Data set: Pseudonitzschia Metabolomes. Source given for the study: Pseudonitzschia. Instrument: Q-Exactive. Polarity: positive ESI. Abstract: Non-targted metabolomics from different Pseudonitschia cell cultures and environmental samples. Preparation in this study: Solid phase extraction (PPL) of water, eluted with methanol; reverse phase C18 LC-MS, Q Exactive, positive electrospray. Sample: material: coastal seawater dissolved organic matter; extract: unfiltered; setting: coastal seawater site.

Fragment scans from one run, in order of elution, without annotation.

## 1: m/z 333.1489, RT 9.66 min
111.117 18
149.039 15
167.050 39
177.034 46
195.045 100
200.050 5
203.050 28
217.066 29
221.061 22
231.081 9
233.097 6
235.076 20
287.143 87
305.154 23

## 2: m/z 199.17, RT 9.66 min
78.997 5
97.008 20
106.992 46
111.117 6
125.003 100
130.008 3
148.019 5
158.003 47
176.013 26

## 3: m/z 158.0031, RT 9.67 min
78.997 11
97.008 45
106.992 47
120.024 2
125.003 100
130.008 3
148.019 4
158.003 2

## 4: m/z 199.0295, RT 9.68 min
78.997 4
97.008 20
106.992 46
111.117 2
125.002 100
130.008 3
148.018 5
158.003 48
176.013 26

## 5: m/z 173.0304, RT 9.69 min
80.993 1
97.008 3
99.003 12
104.008 2
122.019 70
132.004 24
145.035 3
149.941 1
150.014 100
173.030 5

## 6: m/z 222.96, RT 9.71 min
107.086 1
149.024 100
150.976 1
163.112 2
166.972 3
176.981 27
177.055 22
178.971 45
191.107 1
194.966 7
194.991 6
196.982 2
199.997 25
222.961 97

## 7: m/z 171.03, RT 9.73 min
78.997 10
97.008 75
102.013 4
120.024 48
130.008 57
143.040 2
148.019 100
166.029 1

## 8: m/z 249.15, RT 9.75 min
85.065 5
95.086 5
113.023 8
121.101 17
137.133 6
175.076 9
179.071 43
184.970 10
189.128 6
193.086 6
203.144 7
213.128 7
231.138 100
249.149 82

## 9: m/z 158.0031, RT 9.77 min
78.997 10
97.008 45
106.992 46
120.024 2
125.003 100
130.008 3
148.019 4
158.003 2

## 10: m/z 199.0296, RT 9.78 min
78.997 5
97.008 20
106.992 46
125.002 100
130.008 3
148.019 5
158.003 46
176.013 25

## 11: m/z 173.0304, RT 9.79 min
80.993 1
97.008 3
99.003 12
104.008 2
122.019 69
132.004 24
145.035 3
150.014 100
173.030 6

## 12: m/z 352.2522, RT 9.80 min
81.070 3
83.086 2
95.086 5
109.101 5
122.019 9
124.007 15
142.939 54
171.139 3
252.270 3
311.126 100
317.211 6
328.947 5
334.242 26
352.253 7

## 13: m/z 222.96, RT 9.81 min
107.086 2
120.024 3
149.024 100
158.971 2
163.112 2
166.971 2
176.981 17
177.055 21
178.971 33
194.966 5
194.991 4
196.983 1
199.997 17
222.961 74

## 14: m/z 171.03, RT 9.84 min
78.997 10
89.071 1
97.008 77
102.013 3
120.024 47
130.008 58
143.040 2
148.019 100
166.029 1

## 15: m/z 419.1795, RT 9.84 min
78.997 1
97.008 6
120.024 6
130.008 62
148.019 100
171.035 3
199.981 2
209.965 14
227.976 18
250.991 1

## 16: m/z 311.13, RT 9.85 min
81.070 1
84.081 1
95.086 2
101.108 3
109.101 2
142.939 44
166.971 3
184.982 2
242.248 5
246.928 3
264.938 2
268.264 64
282.279 100
311.126 49

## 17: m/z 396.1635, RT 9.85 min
97.008 6
119.086 5
120.024 5
122.019 11
123.023 1
130.008 55
148.019 100
166.029 16
171.035 3
203.971 3
209.965 10
221.982 1
227.976 14
250.992 1

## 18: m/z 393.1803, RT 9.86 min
97.008 3
104.009 2
122.019 100
145.035 5
183.965 2
201.976 39
219.987 13
224.992 3
311.126 2

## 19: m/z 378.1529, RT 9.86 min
78.997 1
97.008 10
120.024 8
130.008 61
148.019 100
171.035 3
199.980 1
209.965 4
227.976 6

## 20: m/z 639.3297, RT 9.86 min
97.008 2
102.013 4
120.024 51
143.040 2
181.970 42
199.981 100
222.997 6
261.927 4
279.937 20
297.948 8
302.953 2
368.169 4
587.285 1

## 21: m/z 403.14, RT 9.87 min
90.948 4
113.964 100
131.974 52
154.991 5
211.931 47
229.942 8
241.125 3
257.120 7
259.136 34
277.146 9
300.161 6
357.104 8
374.917 5
375.115 3

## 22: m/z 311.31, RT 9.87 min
81.070 3
95.086 3
101.108 3
109.101 3
142.939 80
166.971 6
184.982 4
242.248 6
246.927 4
264.938 3
268.264 70
282.279 100
288.156 3
311.305 44

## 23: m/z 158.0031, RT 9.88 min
78.997 9
97.008 43
106.992 44
120.024 2
125.003 100
130.008 3
148.019 4
158.003 2

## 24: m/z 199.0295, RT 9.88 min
78.997 4
97.008 19
106.992 45
125.002 100
130.008 3
148.018 5
158.003 47
176.013 27

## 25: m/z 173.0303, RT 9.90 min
80.993 1
97.008 3
99.003 12
104.008 2
122.019 71
132.004 24
145.035 3
150.014 100
173.030 6

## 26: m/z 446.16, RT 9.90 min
113.060 11
113.964 16
115.964 100
133.975 41
145.016 20
155.996 28
173.047 14
211.099 14
213.931 54
231.942 30
236.150 52
241.110 26
359.103 12
377.115 24

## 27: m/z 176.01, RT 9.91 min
78.997 4
97.008 27
106.992 38
120.024 2
125.003 100
130.008 4
138.034 8
148.019 21
158.003 22
166.029 30
176.014 18

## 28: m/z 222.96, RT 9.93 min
120.024 2
121.101 2
149.024 100
158.971 2
163.113 3
166.972 2
176.981 27
177.055 22
177.164 3
178.971 38
194.966 6
194.991 6
199.997 26
222.962 78

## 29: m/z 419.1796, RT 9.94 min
78.997 1
97.008 6
120.024 6
130.008 61
148.019 100
171.035 3
199.981 2
209.965 14
227.976 19
250.991 1

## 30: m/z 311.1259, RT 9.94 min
81.070 4
95.086 7
105.033 4
107.086 3
109.101 4
123.117 4
142.939 91
166.971 4
184.982 4
246.928 6
268.264 33
282.279 55
288.156 7
311.126 100

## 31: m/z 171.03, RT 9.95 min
78.997 9
89.071 1
97.008 75
102.013 3
120.024 47
130.008 57
143.040 2
148.019 100
166.029 2

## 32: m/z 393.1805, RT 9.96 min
97.008 3
104.009 2
122.019 100
145.035 5
183.965 2
201.976 40
219.987 14
224.992 3
237.998 1
311.126 2
347.202 8
352.207 1

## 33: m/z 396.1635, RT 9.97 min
97.008 5
109.101 1
120.024 5
122.019 13
123.023 2
130.008 55
148.019 100
166.029 19
171.035 3
203.972 3
209.965 10
227.976 17
355.189 2
373.160 3

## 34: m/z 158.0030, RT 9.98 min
78.997 10
97.008 45
106.992 44
120.024 2
125.002 100
130.008 3
148.018 5
158.003 2

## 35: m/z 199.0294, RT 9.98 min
78.997 4
97.008 19
106.992 45
125.002 100
130.008 4
148.018 5
158.003 47
176.013 27

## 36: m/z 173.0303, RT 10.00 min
80.993 1
97.008 3
99.003 12
104.008 2
122.019 69
132.003 24
145.035 3
150.014 100
173.030 6

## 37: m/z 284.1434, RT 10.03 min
81.070 4
93.070 4
95.086 5
97.065 3
107.086 4
135.117 11
155.143 8
223.076 4
237.092 6
251.144 4
259.112 5
261.128 14
279.138 100
284.144 11

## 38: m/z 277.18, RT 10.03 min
81.070 3
84.960 3
89.060 9
95.085 2
109.101 2
147.044 70
151.096 3
165.055 100
203.107 21
212.947 7
221.118 50
230.957 8
259.170 6
277.180 7

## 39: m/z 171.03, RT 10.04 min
78.997 10
89.071 1
97.008 75
102.013 3
120.024 46
130.008 56
143.040 2
148.019 100
166.029 2

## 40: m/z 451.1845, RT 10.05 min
95.086 2
105.070 3
107.086 1
143.071 2
255.998 2
341.137 2
359.147 3
369.132 2
377.157 4
387.142 14
405.153 100
410.158 15
423.164 4
428.169 21

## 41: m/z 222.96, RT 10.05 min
149.024 100
158.972 2
163.112 6
176.981 40
177.055 23
178.971 33
181.986 2
194.967 5
194.992 10
196.981 2
199.997 40
205.122 4
205.158 2
222.961 76

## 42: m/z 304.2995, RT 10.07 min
91.054 40
212.238 25
304.300 100

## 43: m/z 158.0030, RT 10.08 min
78.997 9
97.008 45
106.992 43
120.024 3
125.002 100
130.008 4
148.018 6
158.003 2

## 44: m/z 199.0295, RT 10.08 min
78.997 4
97.008 19
106.992 45
125.002 100
130.008 4
148.018 5
158.003 47
176.013 27

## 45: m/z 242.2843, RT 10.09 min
85.102 1
88.076 2
89.080 1
102.092 2
103.095 1
188.973 2
190.970 1
200.201 11
201.205 50
206.985 1
208.980 4
218.964 3
236.975 6
242.285 100

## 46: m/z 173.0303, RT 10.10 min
80.993 1
97.008 3
99.003 12
104.008 2
122.019 71
132.004 24
145.035 4
150.014 100
173.030 6

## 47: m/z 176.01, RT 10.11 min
78.997 4
97.008 27
106.992 38
120.024 3
125.003 100
130.008 4
138.034 10
148.019 27
158.003 23
166.029 42
176.014 19

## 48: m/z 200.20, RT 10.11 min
88.076 11
97.008 22
102.091 8
106.992 38
107.995 7
125.003 100
126.006 19
128.951 8
146.961 7
158.003 18
159.007 29
176.014 13
177.017 21
200.201 99

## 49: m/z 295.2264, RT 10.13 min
81.070 46
93.070 35
95.086 45
99.081 45
107.086 56
109.101 48
111.081 41
125.096 91
133.101 100
151.112 34
230.919 45
259.206 37
277.216 92
295.226 69

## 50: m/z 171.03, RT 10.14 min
78.997 10
89.071 1
97.008 79
102.013 3
120.024 48
130.008 57
143.040 2
148.019 100
166.029 2

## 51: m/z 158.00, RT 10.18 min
78.997 9
97.008 45
106.992 42
120.024 3
125.003 100
130.008 4
148.019 6
158.003 2

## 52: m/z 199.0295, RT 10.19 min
78.997 4
97.008 18
106.992 43
120.024 1
125.003 100
130.008 4
148.019 6
158.003 47
176.014 28

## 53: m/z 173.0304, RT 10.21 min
80.993 1
97.008 3
99.003 12
104.008 2
122.019 69
132.004 23
145.035 3
150.014 100
173.030 6

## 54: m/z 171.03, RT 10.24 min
78.997 10
89.071 2
97.008 78
102.013 3
120.024 48
130.008 58
143.040 2
148.019 100
166.029 2

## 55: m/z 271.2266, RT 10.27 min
81.070 76
83.086 44
93.070 20
95.086 100
97.101 64
109.101 71
111.117 30
121.101 37
123.117 37
135.117 26
147.117 23
161.132 20
207.212 21
217.196 35

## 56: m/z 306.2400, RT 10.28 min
81.070 2
89.105 2
95.086 2
182.838 3
223.866 4
241.876 18
251.072 2
264.892 2
268.300 56
268.328 3
274.123 2
288.199 4
306.241 100

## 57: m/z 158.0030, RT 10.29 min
78.997 8
97.008 43
106.992 40
120.024 3
125.003 100
130.008 4
148.019 6
158.003 2

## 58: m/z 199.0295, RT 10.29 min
78.997 4
97.008 19
106.992 43
120.024 1
125.003 100
130.008 3
148.019 6
158.003 47
176.013 29

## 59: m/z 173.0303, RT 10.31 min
80.993 1
97.008 2
99.003 12
104.008 2
122.019 67
132.004 22
145.035 4
150.014 100
173.030 6

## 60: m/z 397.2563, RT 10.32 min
308.295 5
365.231 100
379.315 16
397.256 99

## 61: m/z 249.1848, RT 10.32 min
95.085 3
105.070 3
107.085 3
121.101 3
137.060 10
147.116 3
161.096 2
184.969 9
189.163 3
193.123 60
203.180 3
225.929 5
231.175 3
249.184 100

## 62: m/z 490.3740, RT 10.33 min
86.097 4
104.107 100
132.102 19
490.375 100

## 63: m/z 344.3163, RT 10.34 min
81.070 1
83.086 1
88.076 100
95.086 3
106.086 24
109.101 1
135.117 1
283.263 52
344.316 42

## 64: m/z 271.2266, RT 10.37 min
81.070 53
83.086 47
85.101 82
95.086 80
97.101 65
107.086 32
109.101 51
111.117 37
113.096 100
123.117 33
133.101 34
147.117 27
217.196 65
235.206 34

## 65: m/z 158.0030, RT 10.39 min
78.997 8
97.008 43
106.992 39
120.024 3
125.003 100
130.008 4
148.019 7
158.003 2

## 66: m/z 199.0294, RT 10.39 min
78.997 4
97.008 19
106.992 42
125.003 100
130.008 3
148.019 6
158.003 48
176.014 31
199.029 1

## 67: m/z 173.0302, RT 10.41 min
80.993 1
97.008 3
99.003 12
104.009 2
122.019 66
132.004 22
145.035 4
150.014 100
173.030 7

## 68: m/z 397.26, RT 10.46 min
75.045 3
95.086 8
105.070 3
107.085 3
109.101 5
111.081 4
121.101 4
159.081 8
356.156 12
356.195 3
365.184 4
365.230 100
379.315 31
397.254 57

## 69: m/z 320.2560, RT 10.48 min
78.040 3
87.044 4
154.956 4
274.223 5
282.314 6
320.257 100

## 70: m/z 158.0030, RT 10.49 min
78.997 7
97.008 45
106.992 38
120.024 3
125.003 100
130.008 4
148.019 6
158.003 2

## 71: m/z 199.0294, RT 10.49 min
78.997 4
97.008 19
106.992 40
120.024 1
125.003 100
130.008 4
148.019 5
158.003 45
176.014 30
199.030 1

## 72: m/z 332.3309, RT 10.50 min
91.054 41
240.269 26
332.331 100

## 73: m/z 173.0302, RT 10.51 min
97.008 3
99.003 12
104.009 2
122.019 65
132.004 20
145.035 3
149.941 2
150.014 100
173.030 7

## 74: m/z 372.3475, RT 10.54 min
81.070 4
83.086 1
85.101 1
95.086 5
98.097 45
109.101 3
116.107 68
134.118 5
187.112 2
188.115 1
283.263 100
297.279 14
311.313 1
372.348 53

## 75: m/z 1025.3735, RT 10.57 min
280.948 2
349.164 2
393.154 3
423.215 2
425.232 2
522.166 2
665.193 3
683.209 8
861.451 3
963.361 2
981.391 13
989.360 2
1007.366 15
1025.376 100

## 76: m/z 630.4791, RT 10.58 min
85.101 22
87.044 5
89.060 100
97.101 4
99.117 3
107.070 3
117.091 10
133.086 57
177.112 20
221.138 3
243.232 7
287.258 5
447.347 4
613.452 5

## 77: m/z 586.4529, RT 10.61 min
85.101 21
87.044 3
89.060 100
99.117 3
107.071 3
117.091 9
133.086 63
177.112 22
243.232 9
283.177 2
287.258 3
447.348 3
542.282 8
569.427 10

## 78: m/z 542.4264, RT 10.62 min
85.101 19
87.044 4
89.060 100
97.101 3
99.117 4
107.070 4
117.091 6
133.086 58
177.112 20
243.231 7
283.175 4
371.229 6
447.348 4
525.398 11

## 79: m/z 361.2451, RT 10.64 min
85.101 3
102.952 1
104.968 11
122.979 11
325.234 1
361.245 100

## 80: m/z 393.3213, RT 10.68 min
81.070 6
85.101 18
89.060 100
93.070 7
95.086 7
97.101 8
109.101 6
121.101 7
133.086 59
133.101 9
143.087 6
149.024 8
239.149 8
393.317 69

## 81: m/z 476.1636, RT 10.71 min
80.048 3
83.086 5
150.089 5
172.861 3
192.100 20
220.131 3
250.141 31
318.241 76
334.236 27
348.252 37
476.164 100

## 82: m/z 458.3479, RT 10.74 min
85.101 17
89.060 90
107.085 6
121.065 81
133.086 63
135.081 6
147.080 8
149.096 6
165.092 41
209.118 23
247.206 14
291.232 22
315.180 100
441.322 32

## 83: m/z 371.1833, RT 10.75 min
83.086 1
85.101 2
89.060 1
105.034 1
111.042 6
121.065 5
122.068 3
165.091 2
227.128 3
228.132 5
259.058 38
259.085 1
268.264 2
371.184 100

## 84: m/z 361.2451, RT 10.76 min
85.101 2
102.953 1
104.968 14
122.979 14
145.995 1
361.240 100

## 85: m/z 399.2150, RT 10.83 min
83.086 2
85.065 3
95.086 2
109.101 1
159.009 9
171.005 5
189.016 4
287.125 2
310.310 3
313.180 8
315.156 42
341.267 5
399.215 100

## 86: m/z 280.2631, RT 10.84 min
81.070 87
83.086 50
93.070 26
95.086 100
97.101 41
109.101 71
121.101 31
123.117 43
133.101 41
147.117 25
161.133 28
245.227 74
263.237 65
280.263 53

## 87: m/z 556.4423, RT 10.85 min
85.101 18
87.044 5
89.060 100
97.101 4
111.117 3
117.091 7
133.086 56
177.112 19
221.139 3
257.248 8
301.273 5
371.228 5
447.347 4
539.416 9

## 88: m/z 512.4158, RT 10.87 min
85.101 17
87.044 4
89.060 100
97.101 5
107.070 3
111.117 3
117.091 6
133.086 57
177.112 18
257.248 8
301.273 5
327.201 9
447.347 4
495.390 13

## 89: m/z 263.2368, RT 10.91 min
81.070 55
83.086 12
93.070 14
95.086 63
107.085 13
109.101 47
121.101 17
123.117 16
133.101 14
147.117 10
149.132 11
175.149 11
245.226 33
263.237 100

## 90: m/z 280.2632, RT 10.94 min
81.070 81
83.086 53
95.086 93
97.101 43
109.101 71
121.101 31
123.117 38
133.101 31
135.117 27
147.117 28
161.133 25
245.227 76
263.237 100
280.263 68

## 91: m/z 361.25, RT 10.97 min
85.101 23
102.952 8
104.968 95
122.073 5
122.979 100
308.137 4
323.261 6
